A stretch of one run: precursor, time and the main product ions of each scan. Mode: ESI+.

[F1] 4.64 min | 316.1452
Ion m/z = 83.089,121.105,145.129,149.063,180.079,180.105,181.108,196.069,196.872,204.034,218.894,224.052,240.057,255.158,258.066,287.210,303.167,316.145
relative abundance = 9,10,9,21,9,100,12,20,10,10,10,14,18,12,27,9,14,13

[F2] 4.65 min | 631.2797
Ion m/z = 180.105,222.044,240.056,303.178,305.113,329.119,347.131,348.127,359.126,365.139,378.135,383.121,399.123,400.116,506.190,508.205,629.273,631.282
relative abundance = 8,12,13,7,7,9,46,8,22,51,7,7,7,7,7,20,15,100

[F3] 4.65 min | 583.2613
Ion m/z = 123.086,142.941,159.100,226.117,237.126,253.134,297.125,298.139,299.137,316.142,346.182,357.282,360.221,437.233,467.447,499.213,554.818,578.198
relative abundance = 15,36,16,16,22,27,100,29,62,18,22,17,20,18,17,25,19,19

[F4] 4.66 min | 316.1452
Ion m/z = 120.087,124.079,139.098,166.088,178.057,180.105,181.109,196.064,200.051,204.034,214.076,222.046,240.056,242.073,258.069,303.171,304.169,316.146
relative abundance = 5,14,4,7,5,100,19,4,4,4,5,12,34,4,12,31,3,6

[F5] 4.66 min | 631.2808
Ion m/z = 180.104,204.038,218.050,222.052,236.059,240.055,303.172,342.123,347.132,348.139,365.138,377.143,401.139,506.189,508.201,524.208,629.264,631.280
relative abundance = 24,7,6,10,8,18,10,7,44,7,39,9,13,7,7,7,11,100

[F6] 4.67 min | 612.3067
Ion m/z = 146.061,180.105,181.109,202.086,303.171,304.173,311.136,313.154,314.153,325.152,326.154,347.128,365.140,468.250,490.230,493.205,511.204,593.332
relative abundance = 8,52,7,58,46,6,10,100,9,45,10,12,14,7,11,7,16,8

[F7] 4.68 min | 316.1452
Ion m/z = 121.093,124.080,138.095,149.067,166.091,180.105,181.107,214.073,222.044,224.062,240.057,242.072,258.067,301.151,303.170,316.144
relative abundance = 5,15,8,8,6,100,8,4,11,4,24,3,7,3,26,5

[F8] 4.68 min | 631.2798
Ion m/z = 180.104,222.046,224.067,236.060,240.055,242.071,254.069,329.118,347.128,359.128,365.138,377.147,399.124,506.203,508.209,509.215,629.267,631.281
relative abundance = 29,9,10,8,20,8,7,17,68,9,34,9,8,8,11,9,10,100

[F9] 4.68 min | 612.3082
Ion m/z = 146.060,180.105,181.109,190.085,202.086,303.171,304.172,313.153,314.155,325.154,347.132,365.135,366.148,413.237,414.234,490.233,491.242,511.205
relative abundance = 8,37,6,7,43,29,10,100,15,56,8,7,8,11,6,12,7,8

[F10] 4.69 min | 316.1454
Ion m/z = 120.086,121.090,124.080,138.094,149.064,178.049,180.105,181.104,199.151,204.037,222.051,224.060,240.055,242.073,258.065,303.172,304.174,316.143
relative abundance = 6,9,15,10,18,6,100,10,5,8,11,9,27,12,16,29,10,6

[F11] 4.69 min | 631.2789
Ion m/z = 180.108,218.052,222.045,234.940,240.053,254.068,347.129,348.129,350.124,359.130,365.138,366.144,377.141,452.186,506.199,509.217,524.197,631.279
relative abundance = 17,11,15,16,47,11,70,28,13,24,62,25,20,11,18,11,11,100

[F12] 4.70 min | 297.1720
Ion m/z = 110.064,121.049,125.085,126.094,131.077,154.079,164.073,166.089,179.092,180.104,181.106,206.117,225.149,235.138,237.227,279.235,283.943,291.169
relative abundance = 18,10,30,32,67,44,10,100,10,61,18,11,14,20,11,11,9,11

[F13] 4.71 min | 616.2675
Ion m/z = 172.948,202.085,213.972,247.935,269.942,313.154,314.156,325.151,395.226,413.238,414.238,431.245,493.195,511.204,512.206,529.215,540.001,552.233
relative abundance = 22,19,29,17,21,52,24,37,24,72,26,31,60,100,27,31,22,24

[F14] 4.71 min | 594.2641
Ion m/z = 124.080,164.076,180.105,181.108,211.125,303.172,304.174,343.166,344.171,468.250,469.255,591.319
relative abundance = 9,5,100,9,3,81,17,22,9,15,5,4

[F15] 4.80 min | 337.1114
Ion m/z = 136.088,139.038,180.103,181.110,241.058,253.201,257.796,258.034,272.086,287.032,290.983,303.013,313.054,314.888,316.146,331.229,334.873,337.108
relative abundance = 7,6,23,6,14,6,6,5,7,8,7,6,6,8,8,6,6,100

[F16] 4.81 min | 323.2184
Ion m/z = 95.091,137.066,165.082,167.071,180.104,211.962,215.032,249.156,250.160,258.103,262.152,273.196,275.246,284.206,300.120,304.179,321.237,323.219
relative abundance = 8,6,7,7,5,7,8,8,7,7,6,8,7,6,7,5,9,100

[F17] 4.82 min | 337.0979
Ion m/z = 99.993,126.025,162.130,165.031,180.102,197.026,221.015,222.051,245.182,259.733,268.013,279.152,280.151,303.154,313.198,316.148,324.143,335.188
relative abundance = 42,40,36,42,70,50,42,40,40,56,56,46,46,44,52,54,98,100

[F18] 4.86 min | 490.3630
Ion m/z = 79.063,133.102,154.102,162.113,166.092,185.136,271.080,353.209,357.152,388.333,413.344,414.028,430.345,431.314,448.232,468.028,472.174,490.364
relative abundance = 6,5,15,9,5,7,10,6,6,7,6,9,6,7,6,8,5,100

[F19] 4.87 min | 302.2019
Ion m/z = 79.061,90.018,95.091,98.017,98.980,99.026,111.027,116.991,124.033,133.039,143.006,170.099,179.104,213.117,214.115,263.133,293.193,302.204
relative abundance = 4,3,5,4,10,3,6,4,11,3,4,21,14,46,3,8,7,100

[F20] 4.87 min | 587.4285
Ion m/z = 213.118,302.202,302.702,305.210,306.214,443.312,443.813
relative abundance = 4,11,4,100,19,9,7

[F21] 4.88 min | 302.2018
Ion m/z = 81.075,87.049,90.021,98.981,99.027,111.025,120.027,123.124,124.032,133.037,161.015,161.093,170.098,179.105,191.105,213.118,263.138,302.202
relative abundance = 2,3,2,7,3,3,4,2,9,5,3,2,15,9,5,36,6,100

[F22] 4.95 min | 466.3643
Ion m/z = 95.067,101.066,129.109,141.015,154.100,155.077,162.136,199.066,242.931,347.318,354.325,395.150,406.354,407.313,429.303,449.016,455.859,466.365
relative abundance = 5,6,6,8,18,6,6,5,6,6,7,5,8,7,6,6,7,100

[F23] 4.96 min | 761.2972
Ion m/z = 180.103,184.075,185.090,244.213,299.141,300.141,301.154,368.108,412.219,475.170,476.139,476.176,477.190,492.271,579.092,584.099,585.271,645.931
relative abundance = 10,32,9,9,96,40,14,10,9,100,9,26,12,12,10,9,14,12

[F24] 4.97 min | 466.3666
Ion m/z = 112.094,113.101,145.108,154.101,155.102,156.946,241.928,283.288,290.222,335.046,343.092,393.139,402.079,406.337,408.334,433.149,444.189,466.363
relative abundance = 8,7,12,17,16,8,7,10,7,7,7,7,7,16,7,7,7,100

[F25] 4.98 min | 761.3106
Ion m/z = 97.095,142.943,184.077,203.002,233.192,240.131,285.130,297.118,299.140,300.147,440.262,475.170,476.180,513.126,542.808,660.204,704.970,758.483
relative abundance = 7,5,17,5,5,8,10,5,100,19,5,43,17,5,5,8,6,6

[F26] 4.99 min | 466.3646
Ion m/z = 85.037,95.066,154.098,155.102,303.199,309.772,336.983,359.215,388.130,406.342,418.076,423.475,424.369,430.031,433.038,441.450,464.340,466.364
relative abundance = 4,8,7,6,4,6,4,5,5,11,5,5,8,5,5,7,6,100

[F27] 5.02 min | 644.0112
Ion m/z = 86.101,143.089,195.965,233.014,411.345,423.258,439.125,463.482,476.162,536.187,549.151,556.970,577.942,578.645,594.201,599.278,620.624,644.015
relative abundance = 11,11,10,10,14,13,11,11,14,11,11,11,11,13,12,11,12,100

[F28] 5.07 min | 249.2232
Ion m/z = 79.060,81.075,93.074,95.090,96.094,97.105,107.090,109.106,121.105,123.121,135.120,137.135,147.118,149.136,175.151,189.165,231.211,249.224
relative abundance = 6,27,5,28,3,3,7,15,14,7,22,4,4,15,4,3,12,100

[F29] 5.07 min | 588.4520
Ion m/z = 162.103,171.108,180.113,304.218,304.720,305.220,307.226,308.229,446.335,446.837,447.338
relative abundance = 3,8,9,53,20,5,100,11,51,30,9

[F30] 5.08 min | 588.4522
Ion m/z = 171.107,180.112,304.217,304.720,307.226,308.228,446.335,446.835,447.338
relative abundance = 6,6,46,18,100,11,39,19,6

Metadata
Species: Homo sapiens
MS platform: impact
Preparation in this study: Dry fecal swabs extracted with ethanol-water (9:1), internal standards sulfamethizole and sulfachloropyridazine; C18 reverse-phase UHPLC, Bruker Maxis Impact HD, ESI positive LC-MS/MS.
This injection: method: C18 reverse phase, ESI positive, Maxis Impact HD; extract: ethanol-water (9:1); material: feces; clinical group: healthy; time: day 2
Dataset: Malawi Legume Study
